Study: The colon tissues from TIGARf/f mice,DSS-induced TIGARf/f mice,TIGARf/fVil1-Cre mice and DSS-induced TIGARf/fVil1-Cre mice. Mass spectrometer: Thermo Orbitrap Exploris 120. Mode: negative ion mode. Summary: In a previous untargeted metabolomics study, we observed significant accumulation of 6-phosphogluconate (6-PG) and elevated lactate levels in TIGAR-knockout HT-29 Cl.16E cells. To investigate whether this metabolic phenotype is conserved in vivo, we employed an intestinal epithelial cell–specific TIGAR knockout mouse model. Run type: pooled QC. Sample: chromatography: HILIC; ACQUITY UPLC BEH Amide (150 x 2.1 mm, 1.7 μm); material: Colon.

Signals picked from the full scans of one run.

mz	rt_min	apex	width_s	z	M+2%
173.971	3.16	7.3e4	47	-	-
228.926	3.16	4.7e4	34	-	-
228.028	3.16	4.7e4	16	-	-
187.014	3.16	4.6e4	13	-	-
175.051	3.16	4.4e4	19	-	-
228.867	3.16	2.3e4	8	-	-
212.927	3.17	1.5e5	49	-	-
159.103	3.17	1.3e5	8	-	-
213.906	3.17	1.1e5	27	-	-
215.902	3.17	6.5e4	26	-	-
383.983	3.17	5.2e4	21	-	-
151.918	3.17	3.7e4	46	-	-
216.901	3.17	3.6e4	28	-	-
241.106	3.17	3.4e4	6	-	-
204.925	3.17	3.4e4	20	-	-
380.941	3.17	2.4e4	13	-	-
359.014	3.18	1.3e5	54	1	-
203.033	3.18	9.8e4	5	-	-
279.019	3.18	7.2e4	6	-	-
178.978	3.18	7.2e4	32	-	-
377.966	3.18	7.1e4	33	-	-
167.939	3.18	7.0e4	43	-	-
193.962	3.18	3.3e4	17	-	-
277.936	3.18	3.1e4	32	-	-
191.013	3.18	2.7e4	3	-	-
195.879	3.18	2.1e4	5	-	-
243.944	3.19	5.1e4	46	-	-
394.960	3.19	4.9e4	27	-	-
205.001	3.19	2.4e4	12	-	-
220.981	3.19	5.5e4	34	-	-
206.007	3.19	3.5e4	4	-	-
276.959	3.19	2.8e4	20	-	-
153.923	3.19	2.5e4	6	-	-
214.924	3.20	5.5e4	22	-	-
189.882	3.20	5.5e4	25	-	-
198.873	3.20	5.4e4	43	-	-
227.054	3.20	3.7e4	3	-	-
256.981	3.20	3.2e4	3	-	-
296.991	3.20	3.0e4	5	-	-
265.075	3.20	2.9e4	41	-	-
370.917	3.20	2.8e4	6	-	-
166.941	3.20	2.8e4	28	-	-
152.916	3.20	2.3e4	15	-	-
157.971	3.20	2.2e4	4	-	-
199.022	3.21	1.9e5	3	-	-
275.009	3.21	1.8e5	4	-	-
170.887	3.21	1.0e5	26	-	-
232.960	3.21	9.7e4	3	-	-
281.026	3.21	9.5e4	3	-	-
233.958	3.21	8.1e4	5	-	-
286.973	3.21	7.9e4	4	-	-
214.987	3.21	6.8e4	3	-	-
174.978	3.21	5.5e4	4	-	-
199.010	3.21	5.3e4	3	-	-
234.956	3.21	4.8e4	4	-	-
209.913	3.21	4.4e4	5	-	-
280.958	3.21	4.1e4	3	-	-
238.955	3.21	4.0e4	3	-	-
284.000	3.21	4.0e4	3	-	-
159.042	3.21	3.9e4	11	-	-
208.916	3.21	3.9e4	3	-	-
377.985	3.21	3.4e4	65	-	-
150.948	3.21	3.3e4	39	-	-
250.964	3.21	3.1e4	3	-	-
244.997	3.21	3.1e4	15	-	-
314.963	3.21	3.1e4	3	-	-
214.910	3.21	2.7e4	3	-	-
357.011	3.21	2.5e4	2	-	-
270.995	3.21	2.4e4	2	-	-
236.932	3.21	2.3e4	2	-	-
169.936	3.21	2.1e4	31	-	-
201.997	3.22	1.4e5	4	-	-
206.013	3.22	7.0e4	4	-	-
243.886	3.22	6.1e4	42	-	-
214.145	3.22	5.7e4	5	-	-
189.004	3.22	5.7e4	3	-	-
277.983	3.22	5.0e4	3	-	-
172.883	3.22	4.7e4	29	-	-
280.979	3.22	3.8e4	24	-	-
365.031	3.22	3.3e4	40	-	-
240.952	3.22	2.9e4	3	-	-
207.934	3.22	2.9e4	32	-	-
245.878	3.22	2.7e4	34	-	-
235.935	3.22	2.5e4	3	-	-
259.955	3.22	2.3e4	2	-	-
194.956	3.23	2.3e5	21	-	-
210.931	3.23	2.0e5	21	-	-
301.981	3.23	1.3e5	36	-	-
231.944	3.23	6.3e4	25	-	-
156.991	3.23	4.4e4	10	-	-
361.989	3.23	3.8e4	18	-	-
188.883	3.23	3.7e4	19	-	-
173.886	3.23	3.6e4	17	-	-
395.939	3.23	2.8e4	31	-	-
159.966	3.23	2.8e4	6	-	-
166.836	3.23	2.8e4	14	-	-
243.878	3.23	2.4e4	10	-	-
187.885	3.24	8.2e4	33	-	-
198.909	3.24	5.3e4	7	-	-
225.995	3.24	4.2e4	19	-	-
285.026	3.24	2.8e4	25	-	-
162.940	3.24	2.6e4	28	-	-
157.036	3.26	4.4e4	52	-	-
203.030	3.26	3.9e4	13	-	-
368.920	3.26	2.8e4	17	-	-
173.882	3.27	1.6e5	23	-	-
203.845	3.27	8.2e4	33	-	-
170.046	3.27	3.7e4	4	-	-
186.864	3.27	3.3e4	28	-	-
305.956	3.27	3.0e4	5	-	-
175.036	3.27	2.1e4	9	-	-
192.856	3.28	2.7e5	32	-	-
219.875	3.28	1.3e5	28	-	-
210.935	3.28	9.8e4	3	-	-
292.887	3.28	7.6e4	4	-	-
311.223	3.28	6.6e4	6	-	-
261.944	3.28	4.9e4	3	-	-
301.934	3.28	3.6e4	4	-	-
283.960	3.28	3.6e4	3	-	-
215.014	3.28	3.0e4	14	-	-
236.951	3.28	2.9e4	4	-	-
323.982	3.29	2.7e5	4	-	-
220.985	3.29	2.5e5	4	-	-
254.915	3.29	2.2e5	4	-	-
280.954	3.29	2.0e5	4	-	-
305.031	3.29	2.0e5	3	1	19
260.908	3.29	2.0e5	3	-	-
281.934	3.29	1.9e5	4	-	-
344.929	3.29	1.9e5	3	-	-
262.905	3.29	1.8e5	3	-	-
296.963	3.29	1.7e5	5	-	-
256.911	3.29	1.6e5	4	-	-
164.018	3.29	1.6e5	4	-	-
284.953	3.29	1.4e5	3	1	57
302.877	3.29	1.4e5	3	-	-
161.868	3.29	1.3e5	3	-	-
203.087	3.29	1.3e5	5	-	-
185.000	3.29	1.3e5	4	-	-
317.910	3.29	1.2e5	4	-	-
295.883	3.29	1.2e5	3	-	-
159.871	3.29	1.2e5	3	-	-
164.015	3.29	1.2e5	3	-	-
282.931	3.29	1.1e5	3	-	-
154.875	3.29	1.0e5	3	-	-
310.979	3.29	1.0e5	3	-	-
257.909	3.29	9.7e4	3	-	-
264.904	3.29	9.4e4	3	-	-
299.937	3.29	9.4e4	5	-	-
319.906	3.29	9.3e4	3	-	-
283.929	3.29	8.4e4	4	-	-
267.938	3.29	8.3e4	3	-	-
346.924	3.29	8.3e4	3	-	-
327.025	3.29	7.2e4	4	-	-
156.871	3.29	7.2e4	3	-	-
308.005	3.29	7.1e4	4	-	-
161.914	3.29	7.0e4	3	-	-
260.024	3.29	6.5e4	5	-	-
387.033	3.29	6.4e4	4	-	-
262.942	3.29	6.1e4	3	-	-
193.967	3.29	5.9e4	4	-	-
338.980	3.29	5.9e4	3	-	-
288.949	3.29	5.8e4	3	-	-
287.927	3.29	5.8e4	3	-	-
213.883	3.29	5.7e4	27	-	-
243.018	3.29	5.5e4	5	-	-
269.935	3.29	5.2e4	3	-	-
323.904	3.29	5.2e4	3	-	-
345.926	3.29	5.0e4	3	-	-
258.907	3.29	4.4e4	3	-	-
325.901	3.29	4.3e4	2	-	-
339.978	3.29	4.1e4	3	-	-
206.879	3.29	3.8e4	24	-	-
325.000	3.29	3.2e4	2	-	-
341.954	3.29	3.1e4	3	-	-
294.884	3.29	2.9e4	3	-	-
228.006	3.29	2.5e4	2	-	-
326.957	3.30	2.0e5	5	-	-
263.970	3.30	1.2e5	5	-	-
308.983	3.30	9.6e4	4	-	-
293.997	3.30	7.5e4	3	-	-
290.892	3.30	7.4e4	5	-	-
378.966	3.30	7.0e4	5	-	-
240.902	3.30	5.0e4	14	-	-
161.003	3.30	4.6e4	4	-	-
260.986	3.30	4.4e4	3	-	-
280.986	3.30	4.3e4	3	-	-
287.034	3.30	3.6e4	3	-	-
315.934	3.30	3.5e4	3	-	-
245.798	3.30	2.9e4	17	-	-
396.937	3.30	2.8e4	30	-	-
302.936	3.30	2.8e4	4	-	-
188.861	3.30	2.7e4	23	-	-
315.064	3.30	2.5e4	2	-	-
200.850	3.31	1.1e5	33	-	-
380.962	3.31	2.7e4	3	-	-
215.880	3.31	2.6e4	9	-	-
257.078	3.32	2.7e5	4	1	-
153.982	3.32	1.3e5	9	-	-
293.055	3.32	5.7e4	4	-	-
194.854	3.32	4.4e4	31	-	-
